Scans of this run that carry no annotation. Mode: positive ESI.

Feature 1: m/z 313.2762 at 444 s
(55.055 : 93)
(57.035 : 306)
(57.071 : 1000)
(67.055 : 135)
(69.071 : 177)
(71.087 : 748)
(81.071 : 243)
(83.087 : 193)
(85.102 : 460)
(89.061 : 75)
(95.087 : 348)
(97.102 : 116)
(103.077 : 50)
(109.102 : 181)
(123.118 : 61)
(137.133 : 29)
(257.249 : 32)
(313.277 : 108)

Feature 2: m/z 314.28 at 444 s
(55.055 : 95)
(57.035 : 294)
(57.071 : 1000)
(58.074 : 62)
(67.055 : 130)
(69.071 : 228)
(71.087 : 686)
(72.090 : 58)
(81.071 : 215)
(83.087 : 206)
(85.102 : 388)
(89.061 : 58)
(90.056 : 54)
(95.087 : 342)
(97.102 : 99)
(103.076 : 49)
(109.102 : 169)
(123.118 : 56)

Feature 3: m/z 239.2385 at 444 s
(53.003 : 28)
(55.055 : 144)
(57.071 : 1000)
(58.074 : 26)
(67.055 : 312)
(69.071 : 171)
(71.087 : 583)
(72.090 : 23)
(81.071 : 367)
(83.087 : 222)
(85.066 : 30)
(85.102 : 257)
(89.061 : 60)
(95.087 : 591)
(96.090 : 32)
(97.102 : 89)
(109.102 : 180)
(123.118 : 35)

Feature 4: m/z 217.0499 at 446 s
(91.055 : 16)
(95.086 : 7)
(105.070 : 9)
(109.102 : 7)
(115.055 : 24)
(121.102 : 8)
(133.065 : 18)
(133.101 : 6)
(143.049 : 12)
(159.117 : 7)
(161.060 : 124)
(161.132 : 8)
(162.063 : 9)
(173.060 : 7)
(189.055 : 10)
(199.040 : 8)
(215.035 : 9)
(217.050 : 1000)

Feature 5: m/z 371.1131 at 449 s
(79.055 : 156)
(107.050 : 815)
(123.044 : 59)
(124.052 : 104)
(161.060 : 121)
(167.070 : 867)
(217.050 : 1000)
(217.085 : 54)
(218.053 : 74)
(247.076 : 56)
(265.086 : 84)
(268.263 : 66)
(279.065 : 58)
(293.081 : 119)
(299.092 : 163)
(321.076 : 50)
(338.079 : 54)
(353.102 : 53)

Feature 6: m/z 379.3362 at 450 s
(81.070 : 452)
(95.086 : 861)
(107.086 : 705)
(109.102 : 1000)
(119.086 : 309)
(121.102 : 570)
(123.117 : 465)
(133.101 : 446)
(135.117 : 361)
(147.117 : 399)
(159.117 : 353)
(161.133 : 346)
(173.133 : 353)
(175.148 : 515)
(177.164 : 346)
(187.148 : 301)
(189.164 : 673)
(379.337 : 644)

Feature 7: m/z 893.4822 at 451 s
(393.095 : 61)
(453.116 : 1000)
(454.119 : 132)
(463.355 : 111)

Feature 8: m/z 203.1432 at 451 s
(81.071 : 53)
(95.086 : 141)
(105.070 : 62)
(107.086 : 84)
(109.102 : 77)
(119.086 : 1000)
(120.089 : 66)
(121.102 : 54)
(133.101 : 101)
(145.102 : 59)
(147.117 : 138)
(159.117 : 69)
(160.125 : 81)
(161.133 : 179)
(170.109 : 118)
(175.148 : 44)
(185.133 : 215)
(203.143 : 269)

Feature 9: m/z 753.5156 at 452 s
(57.071 : 16)
(81.071 : 22)
(95.086 : 24)
(109.102 : 21)
(135.118 : 20)
(230.293 : 15)
(269.139 : 55)
(309.205 : 47)
(315.254 : 13)
(365.234 : 53)
(383.241 : 197)
(384.247 : 19)
(393.264 : 18)
(411.273 : 276)
(412.277 : 41)
(439.267 : 93)
(467.300 : 145)
(753.516 : 1000)

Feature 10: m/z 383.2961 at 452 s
(81.071 : 136)
(93.071 : 84)
(95.086 : 249)
(107.086 : 280)
(109.102 : 170)
(119.086 : 509)
(121.102 : 215)
(123.118 : 84)
(133.102 : 449)
(135.117 : 134)
(147.117 : 193)
(149.133 : 84)
(161.097 : 116)
(161.133 : 112)
(167.107 : 110)
(179.107 : 1000)
(193.123 : 354)
(203.180 : 131)

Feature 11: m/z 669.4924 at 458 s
(55.055 : 6)
(60.045 : 5)
(67.055 : 8)
(69.071 : 8)
(81.071 : 24)
(89.060 : 6)
(95.086 : 10)
(109.102 : 9)
(121.102 : 8)
(477.428 : 7)
(507.439 : 253)
(508.446 : 43)
(624.452 : 6)
(625.459 : 7)
(651.465 : 5)
(669.493 : 1000)

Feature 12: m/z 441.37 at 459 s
(69.071 : 354)
(81.071 : 504)
(93.071 : 292)
(95.086 : 1000)
(107.086 : 603)
(109.102 : 947)
(119.086 : 323)
(121.102 : 679)
(123.117 : 504)
(133.102 : 410)
(135.117 : 517)
(147.117 : 413)
(149.133 : 345)
(161.133 : 396)
(163.149 : 274)
(189.164 : 267)
(201.164 : 285)
(203.180 : 264)

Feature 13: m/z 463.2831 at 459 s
(131.047 : 61)
(355.225 : 877)
(356.228 : 142)
(463.282 : 1000)

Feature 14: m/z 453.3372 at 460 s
(69.071 : 377)
(81.070 : 531)
(95.086 : 577)
(105.070 : 395)
(107.086 : 448)
(109.102 : 525)
(111.117 : 473)
(119.086 : 346)
(121.102 : 479)
(133.101 : 426)
(135.117 : 363)
(157.101 : 388)
(159.117 : 383)
(185.133 : 370)
(187.148 : 816)
(201.164 : 385)
(295.242 : 1000)
(297.258 : 749)

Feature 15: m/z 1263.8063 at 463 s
(201.016 : 50)
(203.032 : 270)
(463.356 : 1000)
(464.359 : 190)
(643.398 : 53)

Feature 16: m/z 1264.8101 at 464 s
(201.016 : 31)
(203.032 : 322)
(204.035 : 37)
(463.355 : 1000)
(464.358 : 446)
(465.362 : 49)
(643.395 : 48)
(644.401 : 31)

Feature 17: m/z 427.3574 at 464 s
(69.071 : 254)
(81.071 : 418)
(95.086 : 674)
(107.086 : 441)
(109.102 : 1000)
(119.086 : 324)
(121.102 : 642)
(123.117 : 354)
(133.101 : 452)
(135.117 : 513)
(137.096 : 508)
(147.117 : 481)
(149.133 : 322)
(161.133 : 352)
(175.149 : 246)
(187.148 : 567)
(189.165 : 233)
(203.180 : 236)

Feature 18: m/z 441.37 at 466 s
(69.070 : 280)
(81.070 : 643)
(93.070 : 304)
(95.086 : 1000)
(107.086 : 679)
(109.102 : 985)
(119.086 : 347)
(121.101 : 587)
(123.117 : 502)
(133.101 : 407)
(135.117 : 548)
(137.133 : 282)
(147.117 : 372)
(149.133 : 424)
(161.133 : 336)
(163.148 : 373)
(175.148 : 273)
(189.164 : 432)

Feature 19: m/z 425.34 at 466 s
(81.070 : 621)
(93.070 : 348)
(95.086 : 1000)
(107.086 : 555)
(109.101 : 760)
(119.086 : 361)
(121.101 : 912)
(123.117 : 678)
(133.101 : 596)
(135.117 : 708)
(147.117 : 397)
(149.133 : 495)
(161.133 : 450)
(173.132 : 353)
(175.148 : 570)
(187.148 : 351)
(189.164 : 429)
(201.164 : 340)

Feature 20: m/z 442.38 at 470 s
(69.071 : 330)
(81.071 : 728)
(93.072 : 311)
(95.087 : 1000)
(107.087 : 706)
(109.103 : 913)
(119.087 : 333)
(121.103 : 567)
(123.118 : 673)
(133.103 : 327)
(135.118 : 508)
(137.134 : 319)
(147.119 : 312)
(149.134 : 371)
(161.135 : 283)
(163.150 : 385)
(175.150 : 213)
(189.166 : 401)

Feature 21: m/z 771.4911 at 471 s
(64.079 : 67)
(203.055 : 41)
(549.414 : 30)
(573.415 : 67)
(591.426 : 218)
(592.431 : 53)
(609.437 : 1000)
(610.440 : 215)
(771.490 : 492)

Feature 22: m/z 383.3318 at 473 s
(81.071 : 559)
(95.086 : 1000)
(99.081 : 298)
(107.086 : 551)
(109.102 : 793)
(121.102 : 695)
(123.117 : 370)
(133.102 : 627)
(135.117 : 510)
(147.117 : 388)
(149.133 : 503)
(161.133 : 521)
(163.148 : 633)
(175.149 : 370)
(187.148 : 307)
(189.164 : 361)
(201.164 : 292)
(205.159 : 325)

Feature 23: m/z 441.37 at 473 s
(69.071 : 311)
(81.070 : 650)
(93.070 : 275)
(95.086 : 1000)
(105.070 : 217)
(107.086 : 615)
(109.101 : 729)
(119.086 : 297)
(121.101 : 625)
(123.117 : 499)
(133.101 : 359)
(135.117 : 502)
(137.132 : 263)
(147.117 : 296)
(149.132 : 336)
(161.133 : 261)
(163.148 : 357)
(189.164 : 361)

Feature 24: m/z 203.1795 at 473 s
(69.071 : 102)
(81.071 : 242)
(93.070 : 124)
(95.086 : 563)
(105.070 : 196)
(107.086 : 396)
(109.102 : 364)
(119.086 : 266)
(121.102 : 210)
(123.117 : 56)
(133.101 : 372)
(135.117 : 54)
(147.117 : 591)
(148.120 : 54)
(161.083 : 77)
(161.133 : 249)
(175.148 : 99)
(203.180 : 1000)

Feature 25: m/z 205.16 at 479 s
(91.055 : 91)
(93.071 : 54)
(95.087 : 65)
(105.071 : 308)
(107.087 : 95)
(109.102 : 73)
(113.965 : 127)
(119.087 : 77)
(121.102 : 112)
(133.102 : 1000)
(134.105 : 77)
(145.102 : 140)
(147.118 : 81)
(159.118 : 73)
(161.134 : 61)
(163.149 : 61)
(187.149 : 92)
(205.160 : 80)

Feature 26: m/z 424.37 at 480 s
(81.071 : 380)
(95.087 : 739)
(107.087 : 714)
(109.102 : 1000)
(119.087 : 334)
(121.102 : 641)
(123.118 : 496)
(133.102 : 547)
(135.118 : 505)
(147.118 : 386)
(149.133 : 396)
(151.149 : 294)
(159.118 : 263)
(161.134 : 454)
(175.149 : 292)
(187.149 : 279)
(193.160 : 412)
(203.181 : 257)

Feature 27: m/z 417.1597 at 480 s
(71.087 : 7)
(72.090 : 6)
(81.071 : 11)
(89.061 : 11)
(95.087 : 11)
(98.098 : 274)
(99.101 : 7)
(109.102 : 9)
(151.077 : 28)
(182.155 : 121)
(200.222 : 7)
(204.137 : 7)
(236.012 : 37)
(272.961 : 6)
(277.995 : 6)
(297.282 : 13)
(400.132 : 10)
(417.160 : 1000)

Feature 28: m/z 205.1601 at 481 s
(85.066 : 53)
(91.055 : 100)
(93.071 : 59)
(105.071 : 351)
(107.087 : 96)
(109.102 : 79)
(115.965 : 317)
(119.087 : 91)
(121.102 : 113)
(133.102 : 1000)
(134.106 : 231)
(145.102 : 116)
(147.118 : 74)
(159.118 : 51)
(161.134 : 63)
(163.149 : 55)
(187.150 : 79)
(205.160 : 72)

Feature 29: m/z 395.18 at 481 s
(57.071 : 50)
(69.071 : 49)
(71.087 : 28)
(81.071 : 75)
(83.087 : 27)
(95.087 : 56)
(98.098 : 1000)
(99.101 : 37)
(107.087 : 32)
(109.102 : 39)
(123.118 : 27)
(133.102 : 37)
(145.102 : 68)
(147.118 : 42)
(159.118 : 62)
(182.155 : 173)
(311.119 : 519)
(312.122 : 45)

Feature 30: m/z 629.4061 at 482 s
(56.051 : 49)
(57.071 : 89)
(69.071 : 65)
(81.071 : 78)
(89.061 : 356)
(93.070 : 68)
(106.081 : 50)
(109.102 : 92)
(133.087 : 54)
(285.010 : 55)
(338.324 : 54)
(488.237 : 48)
(535.105 : 51)
(538.338 : 51)
(629.405 : 1000)

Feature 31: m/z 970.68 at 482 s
(715.352 : 5)
(970.677 : 1000)

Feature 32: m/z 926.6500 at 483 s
(925.646 : 979)
(926.650 : 1000)

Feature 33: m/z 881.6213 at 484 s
(881.620 : 1000)

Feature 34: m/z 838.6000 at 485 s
(64.169 : 18)
(838.596 : 1000)

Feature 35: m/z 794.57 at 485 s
(793.567 : 1000)
(794.570 : 829)

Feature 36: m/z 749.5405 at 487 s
(749.540 : 1000)

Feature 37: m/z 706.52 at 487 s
(705.514 : 1000)
(706.517 : 929)

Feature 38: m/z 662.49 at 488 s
(64.057 : 28)
(64.060 : 8)
(662.491 : 1000)

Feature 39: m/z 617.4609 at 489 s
(63.857 : 26)
(617.461 : 1000)

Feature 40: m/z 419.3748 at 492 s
(55.055 : 22)
(57.071 : 397)
(69.071 : 44)
(71.086 : 360)
(73.066 : 41)
(83.086 : 27)
(85.102 : 210)
(89.061 : 1000)
(90.064 : 22)
(97.102 : 26)
(107.071 : 33)
(133.087 : 164)

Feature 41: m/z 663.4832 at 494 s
(57.071 : 8)
(81.071 : 9)
(93.071 : 7)
(95.086 : 8)
(101.073 : 6)
(109.102 : 7)
(663.481 : 1000)

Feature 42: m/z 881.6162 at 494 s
(81.070 : 775)
(93.070 : 609)
(95.085 : 1000)
(109.101 : 783)
(597.425 : 951)

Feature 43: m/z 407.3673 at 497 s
(81.070 : 532)
(95.086 : 1000)
(107.086 : 597)
(109.101 : 832)
(119.086 : 300)
(121.101 : 594)
(123.117 : 471)
(133.101 : 353)
(135.117 : 531)
(147.117 : 441)
(149.132 : 369)
(161.132 : 394)
(175.148 : 315)
(189.164 : 425)
(203.179 : 460)
(215.179 : 274)
(217.195 : 266)
(407.367 : 330)

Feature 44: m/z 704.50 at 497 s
(419.226 : 37)
(420.231 : 9)
(704.500 : 1000)

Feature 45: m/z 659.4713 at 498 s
(375.199 : 27)
(376.203 : 10)
(659.471 : 1000)

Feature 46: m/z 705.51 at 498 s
(419.226 : 12)
(420.230 : 12)
(705.511 : 1000)

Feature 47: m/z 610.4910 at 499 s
(89.061 : 101)
(133.087 : 29)
(311.296 : 1000)
(312.299 : 109)

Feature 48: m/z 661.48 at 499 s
(63.900 : 31)
(63.904 : 9)
(375.201 : 15)
(376.206 : 13)
(661.484 : 1000)

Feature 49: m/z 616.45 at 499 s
(331.174 : 30)
(616.450 : 1000)

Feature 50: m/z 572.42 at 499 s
(287.147 : 33)
(572.423 : 1000)

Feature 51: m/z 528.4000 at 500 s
(243.121 : 26)
(528.397 : 1000)

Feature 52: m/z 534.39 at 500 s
(63.922 : 32)
(117.034 : 35)
(145.029 : 431)
(146.032 : 69)
(177.055 : 1000)
(178.058 : 158)

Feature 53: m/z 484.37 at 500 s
(199.094 : 12)
(484.370 : 1000)

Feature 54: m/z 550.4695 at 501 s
(57.071 : 59)
(71.086 : 65)
(81.070 : 30)
(85.102 : 43)
(89.060 : 151)
(95.086 : 34)
(97.102 : 26)
(109.102 : 31)
(133.086 : 31)
(311.295 : 1000)
(312.298 : 506)
(313.300 : 51)

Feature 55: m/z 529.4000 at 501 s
(243.121 : 9)
(529.404 : 1000)

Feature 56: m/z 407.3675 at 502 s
(81.070 : 531)
(93.070 : 277)
(95.086 : 1000)
(107.086 : 541)
(109.101 : 820)
(119.086 : 327)
(121.101 : 677)
(123.117 : 482)
(133.101 : 363)
(135.117 : 557)
(137.133 : 359)
(147.117 : 434)
(149.132 : 348)
(161.133 : 397)
(189.164 : 381)
(203.179 : 401)
(215.179 : 258)
(407.367 : 269)

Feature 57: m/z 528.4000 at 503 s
(89.060 : 14)
(243.120 : 33)
(528.395 : 1000)

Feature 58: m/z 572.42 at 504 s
(81.070 : 15)
(89.060 : 17)
(95.086 : 17)
(107.086 : 15)
(109.101 : 13)
(119.086 : 14)
(121.101 : 15)
(135.117 : 11)
(147.044 : 16)
(147.117 : 11)
(149.133 : 11)
(287.146 : 40)
(572.421 : 1000)

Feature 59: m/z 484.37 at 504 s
(89.060 : 30)
(199.095 : 17)
(484.369 : 1000)

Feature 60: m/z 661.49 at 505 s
(660.475 : 242)
(661.486 : 1000)

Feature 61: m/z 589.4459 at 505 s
(69.071 : 415)
(71.086 : 583)
(81.070 : 904)
(85.077 : 610)
(89.060 : 720)
(93.071 : 505)
(95.086 : 1000)
(105.070 : 470)
(109.102 : 751)
(121.102 : 569)
(133.102 : 535)
(135.117 : 481)
(147.117 : 462)
(177.056 : 524)
(246.808 : 522)
(305.002 : 489)
(347.697 : 449)
(458.968 : 440)

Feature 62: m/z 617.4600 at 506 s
(81.070 : 13)
(89.060 : 5)
(95.086 : 15)
(107.086 : 11)
(109.102 : 10)
(121.102 : 11)
(123.117 : 5)
(177.055 : 9)
(617.460 : 1000)

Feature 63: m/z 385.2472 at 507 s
(57.071 : 42)
(71.086 : 50)
(102.013 : 416)
(118.974 : 63)
(160.996 : 758)
(231.100 : 26)
(273.121 : 1000)
(274.124 : 75)
(385.247 : 296)

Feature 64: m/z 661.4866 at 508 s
(57.071 : 11)
(65.895 : 6)
(71.086 : 5)
(89.060 : 28)
(661.486 : 1000)

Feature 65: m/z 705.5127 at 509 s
(69.071 : 7)
(81.071 : 16)
(93.070 : 7)
(95.086 : 20)
(107.086 : 6)
(109.102 : 17)
(121.101 : 12)
(135.117 : 8)
(147.117 : 5)
(159.117 : 5)
(705.511 : 1000)

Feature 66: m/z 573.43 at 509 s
(107.086 : 6)
(109.102 : 6)
(573.433 : 1000)

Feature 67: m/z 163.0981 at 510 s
(54.035 : 884)
(68.050 : 41)
(81.045 : 697)
(82.053 : 51)
(95.061 : 117)
(97.076 : 58)
(107.086 : 54)
(110.072 : 38)
(113.964 : 65)
(120.056 : 46)
(121.064 : 88)
(121.076 : 54)
(122.072 : 1000)
(123.081 : 56)
(136.087 : 414)
(140.082 : 65)
(146.072 : 47)
(163.098 : 970)

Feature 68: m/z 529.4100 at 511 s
(57.071 : 7)
(60.045 : 6)
(81.070 : 6)
(89.060 : 19)
(529.407 : 1000)

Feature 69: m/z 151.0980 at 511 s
(67.030 : 48)
(68.050 : 151)
(69.045 : 145)
(81.045 : 36)
(82.066 : 66)
(83.061 : 106)
(84.056 : 59)
(93.045 : 36)
(95.061 : 38)
(97.077 : 62)
(109.076 : 177)
(110.072 : 549)
(111.080 : 707)
(122.072 : 67)
(123.092 : 38)
(124.087 : 177)
(134.071 : 149)
(151.098 : 1000)

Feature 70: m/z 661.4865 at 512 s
(81.071 : 8)
(93.071 : 6)
(133.086 : 6)
(230.168 : 5)
(661.486 : 1000)

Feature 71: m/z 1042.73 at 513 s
(1041.729 : 907)
(1042.732 : 1000)

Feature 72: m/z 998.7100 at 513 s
(997.702 : 927)
(998.705 : 1000)

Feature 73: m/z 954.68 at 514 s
(953.676 : 973)
(954.679 : 1000)

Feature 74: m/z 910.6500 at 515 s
(909.649 : 910)
(910.652 : 1000)

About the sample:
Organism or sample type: Euphorbiaceae
MS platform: Q-Exactive Plus
Preparation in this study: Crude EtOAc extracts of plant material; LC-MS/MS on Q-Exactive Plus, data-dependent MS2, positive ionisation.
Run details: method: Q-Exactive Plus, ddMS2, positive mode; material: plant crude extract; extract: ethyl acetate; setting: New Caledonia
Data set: New Caledonian Euphorbiaceae part2
